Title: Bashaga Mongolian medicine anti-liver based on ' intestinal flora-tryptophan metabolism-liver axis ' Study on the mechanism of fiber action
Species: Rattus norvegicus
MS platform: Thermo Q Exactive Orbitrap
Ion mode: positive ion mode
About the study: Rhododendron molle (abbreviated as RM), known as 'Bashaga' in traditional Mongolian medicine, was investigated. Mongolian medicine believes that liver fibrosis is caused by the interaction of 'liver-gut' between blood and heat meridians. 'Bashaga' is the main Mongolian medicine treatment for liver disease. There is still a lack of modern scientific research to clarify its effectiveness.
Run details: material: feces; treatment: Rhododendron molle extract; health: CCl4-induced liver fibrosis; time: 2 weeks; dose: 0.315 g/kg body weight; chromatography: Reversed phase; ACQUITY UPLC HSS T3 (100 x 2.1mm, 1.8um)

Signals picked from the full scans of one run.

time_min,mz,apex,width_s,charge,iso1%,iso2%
4.43,384.2594,5.8e5,13,-,-,-
4.43,645.3422,3.0e5,9,-,-,-
4.43,367.2274,2.4e5,13,-,-,-
4.47,347.3056,9.4e5,11,-,-,-
4.47,422.1805,8.2e5,11,-,-,-
4.47,475.3053,7.5e5,73,-,-,-
4.47,910.7229,3.9e5,9,-,-,-
4.47,458.2984,2.9e5,80,-,-,-
4.47,405.3146,2.9e5,9,-,-,-
4.47,255.1590,2.0e5,15,-,-,-
4.50,374.3628,1.5e6,11,-,-,-
4.50,309.1596,1.2e6,9,-,-,-
4.50,136.0394,8.2e5,9,-,-,-
4.50,167.1067,5.0e5,15,-,-,-
4.50,501.2840,4.0e5,32,-,-,-
4.54,313.2368,2.7e5,11,-,-,-
4.54,373.1647,2.5e5,35,-,-,-
4.54,107.0860,1.9e5,33,-,-,-
4.57,761.3944,1.9e6,9,1,43,-
4.57,453.2996,1.9e6,15,1,35,-
4.57,331.2266,1.6e6,13,1,29,-
4.57,313.2159,1.4e6,17,1,21,-
4.57,295.2266,1.3e6,28,-,-,-
4.57,123.0442,1.2e6,9,-,-,-
4.57,739.4127,9.6e5,9,-,-,-
4.57,385.2735,9.1e5,13,-,-,-
4.57,267.1953,8.7e5,9,-,-,-
4.57,349.2372,8.5e5,13,-,-,-
4.57,389.1956,7.1e5,9,-,-,-
4.57,503.2995,6.9e5,41,-,-,-
4.57,439.2840,6.2e5,56,-,-,-
4.57,273.1370,6.1e5,9,-,-,-
4.57,457.3674,5.3e5,13,-,-,-
4.57,926.7175,5.3e5,9,-,-,-
4.57,165.1275,4.4e5,11,-,-,-
4.57,147.0440,4.2e5,9,-,-,-
4.57,111.5222,3.5e5,93,-,-,-
4.57,323.2216,3.3e5,17,-,-,-
4.57,343.1538,3.3e5,30,-,-,-
4.57,305.2108,3.2e5,17,-,-,-
4.57,231.1743,2.9e5,30,-,-,-
4.57,583.2169,2.7e5,11,-,-,-
4.57,428.3241,2.4e5,35,-,-,-
4.57,123.0807,2.4e5,26,-,-,-
4.61,437.3022,2.5e6,11,1,33,-
4.61,489.3207,2.4e6,32,1,28,-
4.61,351.2528,2.2e6,9,1,18,-
4.61,425.3046,2.1e6,13,1,28,-
4.61,415.3206,2.1e6,13,1,32,-
4.61,293.6502,1.8e6,9,2,29,-
4.61,159.1169,1.6e6,13,-,-,-
4.61,343.2630,1.6e6,9,-,-,-
4.61,475.3421,1.4e6,37,1,36,-
4.61,464.2179,1.4e6,9,-,-,-
4.61,491.3350,1.3e6,11,-,-,-
4.61,299.1275,1.2e6,11,-,-,-
4.61,337.2371,1.2e6,15,1,22,-
4.61,469.2948,1.2e6,24,1,22,-
4.61,550.2455,1.2e6,9,-,-,-
4.61,289.2161,1.1e6,11,-,-,-
4.61,294.6505,1.1e6,9,2,49,-
4.61,547.3603,9.4e5,35,1,34,-
4.61,315.2318,9.2e5,19,-,-,-
4.61,147.1168,9.2e5,15,-,-,-
4.61,161.1325,8.9e5,13,-,-,-
4.61,433.3315,8.6e5,33,1,25,-
4.61,431.2779,8.5e5,11,-,-,-
4.61,461.3261,8.4e5,80,1,36,-
4.61,173.1326,8.4e5,17,-,-,-
4.61,311.2365,8.3e5,9,-,-,-
4.61,325.2001,7.3e5,13,-,-,-
4.61,407.2942,6.8e5,13,-,-,-
4.61,267.1590,6.6e5,11,-,-,-
4.61,416.2462,6.4e5,24,-,-,-
4.61,395.2408,6.1e5,22,-,-,-
4.61,242.2477,5.8e5,6,-,-,-
4.61,319.2416,5.8e5,13,-,-,-
4.61,271.2053,5.8e5,13,-,-,-
4.61,341.1383,5.7e5,13,-,-,-
4.61,447.2728,5.1e5,39,-,-,-
4.61,619.3130,5.1e5,11,-,-,-
4.61,505.3524,4.9e5,69,-,-,-
4.61,445.2565,4.9e5,17,-,-,-
4.61,427.3532,4.8e5,9,-,-,-
4.61,327.2683,4.6e5,9,-,-,-
4.61,257.2261,4.6e5,13,-,-,-
4.61,213.1636,4.6e5,35,-,-,-
4.61,549.3764,4.4e5,54,-,-,-
4.61,185.1325,4.4e5,24,-,-,-
4.61,397.2570,4.3e5,50,-,-,-
4.61,419.2786,4.0e5,41,-,-,-
4.61,199.1481,3.9e5,26,-,-,-
4.61,259.1691,3.7e5,41,-,-,-
4.61,561.3395,3.7e5,30,-,-,-
4.61,417.2255,3.7e5,39,-,-,-
4.61,370.2459,3.6e5,39,-,-,-
4.61,231.1380,3.4e5,30,-,-,-
4.61,211.0966,3.4e5,13,-,-,-
4.61,504.2405,3.3e5,17,-,-,-
4.61,459.2727,3.2e5,61,-,-,-
4.61,253.1951,3.2e5,28,-,-,-
4.61,549.3412,3.1e5,37,-,-,-
4.61,278.1960,3.1e5,74,-,-,-
4.61,252.1230,3.0e5,17,-,-,-
4.61,189.0911,2.6e5,24,-,-,-
4.61,475.2679,2.4e5,39,-,-,-
4.61,146.9804,2.3e5,37,-,-,-
4.61,379.2108,2.3e5,26,-,-,-
4.65,443.3155,2.4e6,15,1,29,-
4.65,318.3001,1.9e6,9,-,-,-
4.65,429.1176,1.8e6,9,-,-,-
4.65,471.3468,1.7e6,11,-,-,-
4.65,277.1433,1.0e6,11,-,-,-
4.65,329.2108,9.5e5,9,-,-,-
4.65,365.2320,8.0e5,11,-,-,-
4.65,647.3518,6.6e5,9,-,-,-
4.65,301.2161,5.9e5,78,-,-,-
4.65,329.1743,4.8e5,9,-,-,-
4.65,307.1905,4.6e5,37,-,-,-
4.65,442.2798,4.1e5,20,-,-,-
4.65,491.2822,3.2e5,13,-,-,-
4.65,379.2473,2.8e5,41,-,-,-
4.65,660.3781,2.7e5,11,-,-,-
4.65,273.2211,2.7e5,46,-,-,-
4.68,453.3359,1.8e6,11,-,-,-
4.68,403.3529,1.5e6,9,-,-,-
4.68,250.1119,1.2e6,9,-,-,-
4.68,356.2948,7.3e5,9,-,-,-
4.68,374.3050,7.0e5,9,-,-,-
4.68,427.2668,6.9e5,11,-,-,-
4.68,230.2478,6.7e5,9,-,-,-
4.68,125.0963,2.5e5,61,-,-,-
4.68,179.1432,2.0e5,17,-,-,-
4.68,479.2992,2.0e5,15,-,-,-
4.72,177.0547,1.7e6,9,-,-,-
4.75,316.2845,1.6e6,9,-,-,-
4.75,151.0755,7.4e5,13,-,-,-
4.75,298.2739,4.5e5,13,-,-,-
4.75,379.2627,2.9e5,9,-,-,-
4.75,265.1435,2.6e5,9,-,-,-
4.79,167.1431,2.0e6,11,-,-,-
4.79,185.1537,1.6e6,7,-,-,-
4.79,428.2544,1.3e6,9,-,-,-
4.79,149.1326,1.2e6,13,-,-,-
4.79,355.2949,1.0e6,9,-,-,-
4.79,450.2361,8.3e5,9,-,-,-
4.79,341.2475,7.6e5,15,-,-,-
4.79,326.1048,7.3e5,9,-,-,-
4.79,371.1054,7.0e5,9,-,-,-
4.79,373.3055,6.4e5,11,-,-,-
4.79,359.2579,6.2e5,11,-,-,-
4.79,556.3633,6.2e5,11,-,-,-
4.79,482.3477,4.4e5,17,-,-,-
4.79,136.0216,4.2e5,13,-,-,-
4.79,591.3168,3.1e5,9,-,-,-
4.79,412.2694,3.1e5,15,-,-,-
4.79,261.2213,2.8e5,9,-,-,-
4.79,412.2929,2.3e5,17,-,-,-
4.83,673.2894,2.4e6,11,1,35,-
4.83,255.2106,1.7e6,9,-,-,-
4.83,227.1641,1.0e6,9,-,-,-
4.83,311.2366,9.3e5,11,-,-,-
4.83,530.3897,9.2e5,11,-,-,-
4.83,315.2528,8.6e5,13,-,-,-
4.83,333.2633,7.5e5,13,-,-,-
4.83,303.1702,7.4e5,11,-,-,-
4.83,193.1224,7.0e5,13,-,-,-
4.83,538.3532,6.1e5,9,-,-,-
4.83,349.3213,5.5e5,9,-,-,-
4.83,377.2315,5.2e5,48,-,-,-
4.83,482.3295,4.0e5,9,-,-,-
4.83,325.2736,3.3e5,11,-,-,-
4.83,307.2631,3.0e5,26,-,-,-
4.83,130.9665,2.5e5,46,-,-,-
4.83,521.3462,1.9e5,11,-,-,-
4.86,259.0964,1.3e6,7,-,-,-
4.86,114.0917,1.3e6,71,-,-,-
4.86,361.2846,1.0e6,11,-,-,-
4.86,425.2738,5.5e5,9,-,-,-
4.86,447.2564,5.4e5,11,-,-,-
4.86,131.5336,4.7e5,76,-,-,-
4.86,460.3506,3.8e5,17,-,-,-
4.86,213.1485,3.1e5,15,-,-,-
4.86,237.1849,2.7e5,11,-,-,-
4.86,371.1490,1.9e5,15,-,-,-
4.86,140.9513,1.7e5,33,-,-,-
4.90,563.2250,2.2e6,9,-,-,-
4.90,455.3517,1.9e6,13,1,30,-
4.90,285.6642,1.6e6,11,-,-,-
4.90,437.3413,1.5e6,13,1,30,-
4.90,357.1695,1.5e6,11,-,-,-
4.90,193.0861,1.5e6,13,-,-,-
4.90,337.2523,1.4e6,11,1,27,-
4.90,203.1065,1.3e6,9,-,-,-
4.90,473.3623,1.1e6,13,1,38,-
4.90,313.2159,7.9e5,11,-,-,-
4.90,343.2631,7.4e5,11,-,-,-
4.90,284.6451,6.2e5,9,-,-,-
4.90,349.2373,5.6e5,13,-,-,-
4.90,177.0911,4.9e5,17,-,-,-
4.90,258.2427,4.8e5,13,-,-,-
4.90,264.1317,3.9e5,9,-,-,-
4.90,419.3306,3.9e5,9,-,-,-
4.90,417.3001,2.9e5,37,-,-,-
4.90,441.2620,2.2e5,22,-,-,-
4.90,451.2845,2.0e5,24,-,-,-
4.90,172.2060,1.8e5,35,-,-,-
4.90,111.5412,1.8e5,35,-,-,-
4.94,503.3364,1.3e6,15,1,36,-
4.94,110.5221,6.0e5,15,-,-,-
4.94,465.3311,3.9e5,9,-,-,-
4.94,271.1152,3.5e5,11,-,-,-
4.94,311.2039,3.2e5,11,-,-,-
4.94,460.3276,2.8e5,11,-,-,-
4.94,121.0652,2.3e5,11,-,-,-
4.94,257.1900,2.0e5,24,-,-,-
4.97,426.3213,7.9e5,9,-,-,-
4.97,383.3267,6.5e5,11,-,-,-
4.97,591.2198,4.0e5,13,-,-,-
4.97,630.3328,2.5e5,11,-,-,-
4.97,718.4216,2.5e5,13,-,-,-
4.97,132.5313,2.4e5,50,-,-,-
4.97,321.1675,2.1e5,9,-,-,-
4.97,294.2143,1.9e5,22,-,-,-
4.97,211.1328,1.9e5,28,-,-,-
4.97,139.1118,1.8e5,30,-,-,-
5.01,288.2896,8.0e5,20,-,-,-
5.01,413.2685,4.0e5,15,-,-,-
5.01,263.2005,3.1e5,26,-,-,-
5.01,496.3628,2.1e5,15,-,-,-
5.01,281.1747,2.1e5,11,-,-,-
5.04,451.3204,1.2e6,20,1,36,-
5.04,333.2422,1.1e6,9,-,-,-
5.04,385.3424,7.8e5,15,-,-,-
5.04,363.2528,6.3e5,11,-,-,-
5.04,269.2110,4.6e5,9,-,-,-
5.04,399.2894,3.6e5,30,-,-,-
5.04,433.2952,2.6e5,28,-,-,-
5.08,389.1957,1.5e6,9,-,-,-
5.08,293.1858,1.2e6,11,-,-,-
5.08,378.3114,1.2e6,9,-,-,-
5.08,422.2436,1.1e6,9,-,-,-
5.08,339.2318,1.0e6,7,-,-,-
5.08,444.2257,8.9e5,9,-,-,-
5.08,456.2805,8.2e5,13,-,-,-
5.08,544.3689,7.1e5,15,-,-,-
5.08,384.2893,6.1e5,7,-,-,-
5.08,251.2004,4.6e5,11,-,-,-
5.08,461.2353,3.6e5,9,-,-,-
5.08,439.2539,2.8e5,9,-,-,-
5.08,199.9754,2.2e5,20,-,-,-
5.08,181.1224,1.8e5,11,-,-,-
5.08,486.2919,1.8e5,24,-,-,-
5.12,256.2635,9.2e5,7,-,-,-
5.12,165.0911,8.8e5,11,-,-,-
5.12,345.0869,5.5e5,9,-,-,-
5.12,480.3529,4.8e5,13,-,-,-
5.12,370.2458,3.4e5,9,-,-,-
5.12,153.0110,3.2e5,52,-,-,-
5.12,200.2296,2.7e5,22,-,-,-
5.12,614.3740,2.3e5,13,-,-,-
5.12,428.2874,1.8e5,17,-,-,-
5.15,316.2846,1.1e6,11,-,-,-
5.15,367.2632,3.7e5,15,-,-,-
5.15,490.3615,3.5e5,15,-,-,-
5.15,354.1910,3.3e5,9,-,-,-
5.15,500.3218,2.1e5,15,-,-,-
5.15,383.2943,2.0e5,20,-,-,-
5.19,413.3735,2.0e6,11,-,-,-
5.19,111.0395,1.5e6,104,-,-,-
5.19,445.2561,8.1e5,9,-,-,-
5.19,434.2649,4.9e5,9,-,-,-
5.19,831.3192,4.3e5,9,-,-,-
5.19,382.3314,4.1e5,13,-,-,-
5.19,200.2469,3.2e5,31,-,-,-
5.19,319.1903,2.7e5,28,-,-,-
5.19,378.2308,2.6e5,11,-,-,-
5.19,351.1990,2.5e5,13,-,-,-
5.19,475.3774,2.3e5,11,-,-,-
5.19,220.1544,2.1e5,39,-,-,-
5.19,233.1898,1.9e5,24,-,-,-
5.19,143.9810,1.7e5,15,-,-,-
5.23,318.3001,1.6e6,9,-,-,-
5.23,405.3114,9.6e5,11,-,-,-
5.23,421.3097,9.5e5,26,1,32,-
5.23,110.5221,6.2e5,28,-,-,-
5.23,286.2738,5.2e5,20,-,-,-
5.23,382.2220,4.4e5,13,-,-,-
5.23,323.2578,2.9e5,33,-,-,-
5.23,381.2623,1.8e5,9,-,-,-
5.26,256.2997,1.8e6,9,-,-,-
5.26,593.3325,1.5e6,13,1,50,-
5.26,313.2371,1.4e6,15,1,19,-
5.26,309.2786,5.3e5,13,-,-,-
5.26,200.2283,3.4e5,46,-,-,-
5.26,123.0406,3.3e5,99,-,-,-
5.26,588.4307,3.2e5,9,-,-,-
5.26,100.5105,3.0e5,24,-,-,-
5.30,453.3000,2.3e6,11,1,33,-
5.30,295.2266,1.8e6,24,1,21,-
5.30,228.1958,1.7e6,13,1,13,-
5.30,137.0234,1.5e6,11,-,-,-
5.30,304.0814,1.1e6,9,-,-,-
5.30,363.3002,8.5e5,13,-,-,-
5.30,435.2891,7.5e5,9,-,-,-
5.30,383.1463,6.3e5,9,-,-,-
5.30,444.3551,6.0e5,19,-,-,-
5.30,393.3147,5.0e5,22,1,34,-
5.30,193.1588,4.8e5,17,-,-,-
5.30,482.3476,4.4e5,20,-,-,-
5.30,250.1776,4.3e5,11,-,-,-
5.30,190.0500,3.4e5,13,-,-,-
5.30,397.2737,3.2e5,20,-,-,-
5.30,123.0442,2.0e5,13,-,-,-
5.30,244.2270,1.8e5,35,-,-,-
5.33,353.2301,1.4e6,28,-,-,-
5.33,280.2633,1.2e6,15,1,21,-
5.33,298.2740,1.1e6,15,-,-,-
5.33,801.3081,1.1e6,11,1,45,25
5.33,407.3306,1.1e6,13,1,36,-
5.33,517.3149,8.4e5,19,-,-,-
5.33,910.7236,5.1e5,9,-,-,-
5.33,207.1744,4.2e5,15,-,-,-
5.33,491.3728,2.1e5,15,-,-,-
5.37,485.3253,2.2e6,19,-,-,-
5.37,330.2637,2.2e6,11,-,-,-
5.37,433.3311,1.9e6,13,1,30,52
5.37,272.2581,7.0e5,7,-,-,-
5.37,485.2886,6.7e5,58,-,-,-
5.37,385.2373,6.2e5,11,-,-,-
5.37,139.0179,4.5e5,97,-,-,-
5.37,505.2977,4.0e5,15,-,-,-
5.37,277.6668,3.3e5,11,-,-,-
5.37,278.2192,3.1e5,34,-,-,-
5.37,607.2509,3.0e5,11,-,-,-
5.37,423.3613,2.5e5,15,-,-,-
5.37,591.3171,2.3e5,24,-,-,-
5.37,413.3416,2.0e5,22,-,-,-
5.41,441.2998,1.3e6,30,-,-,-
5.41,404.3267,1.0e6,11,-,-,-
5.41,474.3564,9.2e5,11,1,34,-
5.41,277.1797,7.7e5,15,-,-,-
5.41,403.2841,6.3e5,13,-,-,-
5.41,688.3743,3.8e5,11,-,-,-
5.41,409.2564,3.4e5,13,-,-,-
5.41,102.0918,3.2e5,76,-,-,-
5.41,448.3894,3.2e5,13,-,-,-
5.41,421.3461,2.7e5,24,-,-,-
5.41,307.2267,2.2e5,13,-,-,-
5.44,295.1903,1.2e6,9,-,-,-
5.44,427.3574,3.5e5,30,-,-,-
5.44,463.2664,3.0e5,23,-,-,-
5.44,483.2732,2.2e5,24,-,-,-
5.48,499.3030,1.8e6,26,1,38,-
5.48,416.3146,1.6e6,9,-,-,-
5.48,529.2728,1.2e6,9,-,-,-
5.48,531.2733,9.3e5,9,-,-,-
5.48,531.3283,6.8e5,21,-,-,-
5.48,243.1742,5.9e5,11,-,-,-
5.48,107.0857,5.2e5,13,-,-,-
5.48,412.2915,5.1e5,13,-,-,-
5.48,527.3339,5.0e5,21,-,-,-
5.48,653.2563,5.0e5,11,-,-,-
5.48,148.1201,4.6e5,19,-,-,-
5.48,223.9883,4.2e5,63,-,-,-
5.48,581.3649,4.1e5,17,-,-,-
5.48,514.3550,3.5e5,11,-,-,-
5.48,231.1743,3.4e5,24,-,-,-
5.48,447.2721,3.3e5,15,-,-,-
5.48,153.9934,3.1e5,74,-,-,-
5.48,357.1701,3.0e5,13,-,-,-
5.48,177.0911,2.8e5,13,-,-,-
5.48,561.3395,2.7e5,11,-,-,-
5.51,302.3049,2.4e6,9,-,-,-
5.51,462.2357,2.4e6,9,-,-,-
5.51,598.3366,2.1e6,8,-,-,-
5.51,437.3027,2.1e6,23,-,-,-
5.51,223.1327,2.0e6,13,-,-,-
5.51,440.2540,1.9e6,9,-,-,-
5.51,427.3198,1.7e6,25,1,36,-
5.51,447.3099,1.5e6,15,1,34,-
5.51,529.3500,1.2e6,23,-,-,-
5.51,419.2902,1.1e6,9,-,-,-
5.51,531.3654,1.0e6,28,-,-,-
5.51,459.3102,1.0e6,123,1,39,-
5.51,488.3069,7.2e5,25,-,-,-
5.51,473.2889,7.1e5,17,-,-,-
5.51,219.1743,7.0e5,19,-,-,-
5.51,237.1848,6.5e5,9,-,-,-
5.51,181.0144,5.8e5,54,-,-,-
5.51,324.2014,5.7e5,9,-,-,-
5.51,412.2333,5.1e5,27,-,-,-
5.51,501.2826,4.5e5,17,-,-,-
5.51,217.1587,4.4e5,28,-,-,-
5.51,102.5359,4.3e5,97,-,-,-
5.51,602.4098,4.3e5,11,-,-,-
5.51,547.3242,3.8e5,15,-,-,-
5.51,111.9847,3.3e5,54,-,-,-
5.51,379.2469,3.1e5,13,-,-,-
5.51,531.2929,3.0e5,11,-,-,-
